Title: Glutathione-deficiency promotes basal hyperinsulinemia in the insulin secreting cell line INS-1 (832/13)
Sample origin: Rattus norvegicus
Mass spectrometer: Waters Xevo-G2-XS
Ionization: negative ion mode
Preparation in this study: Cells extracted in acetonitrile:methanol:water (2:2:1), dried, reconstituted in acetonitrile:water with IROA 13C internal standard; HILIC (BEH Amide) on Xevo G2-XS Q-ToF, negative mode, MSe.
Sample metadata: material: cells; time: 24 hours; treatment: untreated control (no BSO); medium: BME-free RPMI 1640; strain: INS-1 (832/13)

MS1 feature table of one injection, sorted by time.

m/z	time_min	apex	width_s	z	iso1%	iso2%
554.091	5.54	1.8e4	2	1	16	8
427.096	5.54	1.2e4	4	1	16	-
253.084	5.54	1.0e4	3	1	12	-
464.057	5.54	6.5e3	3	1	16	-
253.087	5.55	8.8e3	3	1	14	-
218.009	5.56	1.9e4	4	-	-	-
343.023	5.56	8.1e3	3	1	33	-
595.108	5.56	3.0e4	3	1	18	12
166.017	5.56	2.0e4	4	1	5	-
546.140	5.56	1.0e4	4	1	21	13
415.044	5.56	1.0e4	3	-	-	-
268.048	5.56	1.0e4	4	-	-	-
226.039	5.56	6.6e3	4	-	-	-
292.103	5.56	6.2e3	3	-	-	-
203.994	5.56	5.4e3	4	-	-	-
327.086	5.58	1.4e4	3	1	33	11
371.038	5.58	1.0e4	4	-	-	-
343.027	5.58	7.5e3	4	-	-	-
284.042	5.58	6.0e3	3	-	-	-
345.078	5.58	5.7e4	3	-	-	-
347.076	5.58	1.3e4	4	1	14	-
79.956	5.58	8.5e3	4	-	-	-
549.197	5.58	5.4e3	4	1	31	-
201.025	5.59	6.6e3	19	-	-	-
360.137	5.60	2.2e4	3	1	19	5
455.130	5.61	6.2e3	6	1	19	-
280.026	5.62	1.6e4	4	-	-	-
413.089	5.62	9.1e3	3	-	-	-
195.303	5.63	3.3e4	3	-	-	-
336.091	5.63	1.9e4	3	1	13	-
327.095	5.63	1.7e4	3	-	-	-
177.040	5.63	3.4e4	4	1	8	-
215.064	5.64	1.7e4	3	-	-	-
165.040	5.65	2.0e4	3	-	-	-
171.038	5.65	1.8e4	3	-	-	-
162.030	5.65	1.8e4	5	1	10	-
239.087	5.65	1.0e4	6	-	-	-
74.023	5.65	9.8e3	5	-	-	-
156.026	5.65	1.7e4	5	-	-	-
154.946	5.65	1.3e4	7	-	-	-
232.925	5.65	9.1e3	7	-	-	-
238.094	5.66	2.4e4	7	-	-	-
518.100	5.66	1.7e4	4	1	25	16
443.187	5.66	6.9e3	3	-	-	-
172.956	5.66	2.1e4	7	1	10	9
217.103	5.67	9.4e3	2	-	-	-
198.088	5.67	7.0e3	3	-	-	-
301.075	5.67	5.7e3	3	-	-	-
346.162	5.68	6.6e4	5	1	14	3
419.182	5.68	2.9e4	3	1	18	5
302.060	5.68	1.7e4	3	1	11	-
418.187	5.69	6.9e3	3	-	-	-
256.129	5.69	5.8e3	5	-	-	-
387.109	5.70	2.9e4	3	1	15	9
242.079	5.70	5.5e4	3	-	-	-
94.979	5.70	8.3e3	27	-	-	-
196.993	5.71	5.9e3	4	-	-	-
343.080	5.71	4.9e4	2	1	11	-
447.209	5.71	1.1e4	3	1	25	-
431.125	5.72	1.4e4	3	1	22	-
427.099	5.73	1.3e4	4	-	-	-
371.037	5.73	2.3e4	5	1	10	8
546.139	5.73	1.9e4	4	1	20	12
291.118	5.73	9.6e3	3	-	-	-
433.057	5.73	9.4e3	3	1	16	13
587.177	5.73	5.2e3	5	-	-	-
368.062	5.74	7.3e4	3	1	10	5
308.042	5.74	4.4e4	3	1	9	5
904.161	5.74	2.8e4	2	1	27	22
573.126	5.74	2.6e4	2	1	16	13
79.956	5.74	1.6e4	3	-	-	-
595.356	5.74	1.4e4	2	-	-	-
136.006	5.74	1.3e4	3	-	-	-
287.372	5.74	6.9e3	2	-	-	-
617.089	5.74	6.9e3	3	1	25	-
611.082	5.74	5.4e3	3	1	20	23
475.064	5.75	4.0e4	2	1	15	9
166.251	5.75	2.3e4	2	-	-	-
187.999	5.75	9.1e3	4	-	-	-
218.009	5.75	6.7e3	4	-	-	-
80.964	5.75	5.6e3	3	-	-	-
354.047	5.76	1.4e4	3	-	-	-
355.025	5.76	8.5e3	3	-	-	-
196.028	5.76	7.1e3	4	-	-	-
344.018	5.76	5.5e3	3	-	-	-
341.109	5.77	4.7e4	3	1	14	-
460.165	5.77	6.7e3	5	-	-	-
401.128	5.77	6.3e3	4	1	18	-
466.122	5.77	5.7e3	4	1	25	-
473.087	5.77	5.4e3	3	1	28	-
377.084	5.77	1.8e4	3	1	13	31
404.103	5.77	1.7e4	3	1	15	-
579.208	5.77	1.6e4	4	1	23	9
502.114	5.77	1.5e4	2	1	19	-
535.179	5.78	2.6e4	3	-	-	-
506.153	5.78	1.3e4	3	1	25	-
521.100	5.78	1.1e4	10	1	23	14
562.133	5.78	7.8e3	2	-	-	-
270.221	5.78	7.8e3	3	-	-	-
253.087	5.78	3.5e4	3	-	-	-
209.059	5.78	1.6e4	3	-	-	-
1142.540	5.78	1.0e4	4	-	-	-
278.042	5.79	8.0e3	3	-	-	-
551.273	5.79	5.6e3	3	-	-	-
1141.878	5.79	5.3e3	3	3	192	-
290.088	5.79	4.5e4	3	1	11	-
164.037	5.79	1.1e4	3	-	-	-
102.055	5.79	1.0e4	3	1	7	-
154.945	5.79	9.8e3	3	-	-	-
165.018	5.79	6.6e3	2	-	-	-
172.956	5.80	1.7e4	3	-	-	-
322.068	5.80	7.0e3	3	-	-	-
196.993	5.80	5.1e3	3	-	-	-
355.117	5.80	1.1e4	3	-	-	-
280.101	5.80	5.5e3	3	-	-	-
487.177	5.81	2.6e4	2	1	19	6
528.204	5.81	9.6e3	3	-	-	-
421.133	5.81	6.0e3	2	-	-	-
361.116	5.81	2.1e4	2	1	13	-
332.091	5.81	1.8e4	1	-	-	-
454.110	5.81	1.6e4	2	-	-	-
363.102	5.81	6.0e3	8	-	-	-
460.188	5.81	5.2e3	9	-	-	-
230.037	5.82	5.7e4	5	-	-	-
405.141	5.82	4.4e4	9	-	-	-
395.115	5.83	1.0e4	5	-	-	-
296.086	5.83	6.3e3	8	-	-	-
292.059	5.84	1.0e4	4	-	-	-
359.124	5.84	8.2e3	3	-	-	-
118.041	5.84	7.3e3	5	-	-	-
985.319	5.84	6.9e3	4	-	-	-
406.144	5.84	6.6e3	10	-	-	-
145.285	5.84	7.0e4	2	-	-	-
481.163	5.84	6.5e4	4	1	15	4
313.436	5.84	6.0e4	6	-	-	-
227.066	5.84	4.6e4	5	1	9	-
145.859	5.84	2.9e4	3	-	-	-
329.087	5.84	1.3e4	4	1	13	14
221.092	5.84	1.0e4	3	1	14	-
101.071	5.84	1.0e4	4	-	-	-
125.035	5.84	6.5e3	4	-	-	-
433.132	5.84	5.4e3	2	1	32	-
333.090	5.84	5.3e3	3	-	-	-
288.091	5.85	3.4e4	3	1	11	-
314.288	5.85	3.1e4	4	-	-	-
649.215	5.85	1.4e4	4	1	24	6
817.266	5.85	1.3e4	3	1	30	9
239.087	5.85	9.0e3	8	-	-	-
1199.065	5.87	1.2e4	3	2	153	-
270.164	5.88	1.0e4	2	-	-	-
270.167	5.88	1.1e4	2	-	-	-
269.162	5.88	6.2e3	2	-	-	-
446.177	5.88	6.2e3	7	-	-	-
291.098	5.89	6.3e3	4	-	-	-
287.125	5.89	6.1e3	2	-	-	-
871.939	5.89	5.5e3	3	2	81	-
508.195	5.89	5.3e3	10	-	-	-
104.034	5.89	6.0e4	4	1	3	-
231.060	5.89	1.6e4	3	-	-	-
162.028	5.89	6.8e3	15	1	13	-
186.037	5.89	6.3e3	7	-	-	-
74.023	5.89	5.3e3	5	-	-	-
907.460	5.90	5.7e3	3	2	95	-
328.112	5.90	5.7e3	2	-	-	-
450.116	5.90	1.3e4	5	-	-	-
185.056	5.91	3.6e4	2	-	-	-
167.043	5.91	1.8e4	8	1	9	-
158.045	5.91	1.2e4	2	-	-	-
114.055	5.91	9.8e3	3	1	7	-
303.111	5.92	1.8e4	3	1	11	-
131.045	5.92	1.3e4	3	-	-	-
113.034	5.92	6.0e3	3	-	-	-
286.103	5.94	2.0e4	2	-	-	-
160.081	5.94	5.3e3	5	-	-	-
255.232	5.95	5.3e3	3	1	21	-
448.153	5.95	7.8e4	3	1	22	-
367.121	5.95	1.2e4	5	-	-	-
344.108	5.95	6.2e3	3	-	-	-
457.154	5.96	8.3e3	4	1	23	-
348.108	5.96	5.7e3	3	-	-	-
101.023	5.96	1.6e4	3	1	6	-
214.071	5.96	1.5e4	53	1	13	-
331.112	5.96	1.5e4	4	-	-	-
378.148	5.96	5.6e3	3	-	-	-
318.099	5.96	5.2e3	3	-	-	-
403.132	5.97	3.9e4	3	1	17	-
334.113	5.97	2.6e4	4	-	-	-
583.194	5.97	1.6e4	3	1	26	-
493.163	5.97	6.9e3	3	1	31	-
300.071	5.97	6.8e3	3	-	-	-
308.099	5.98	7.1e4	3	1	12	3
118.049	5.98	6.5e4	5	1	4	-
232.082	5.98	1.4e4	5	1	12	-
248.066	5.98	1.4e4	3	-	-	-
365.080	5.98	1.3e4	3	-	-	-
280.273	5.98	7.0e3	2	-	-	-
335.098	5.98	6.0e3	2	-	-	-
469.155	5.98	2.1e4	2	1	21	-
379.122	5.98	2.1e4	3	-	-	-
445.598	5.98	1.6e4	3	1	11	-
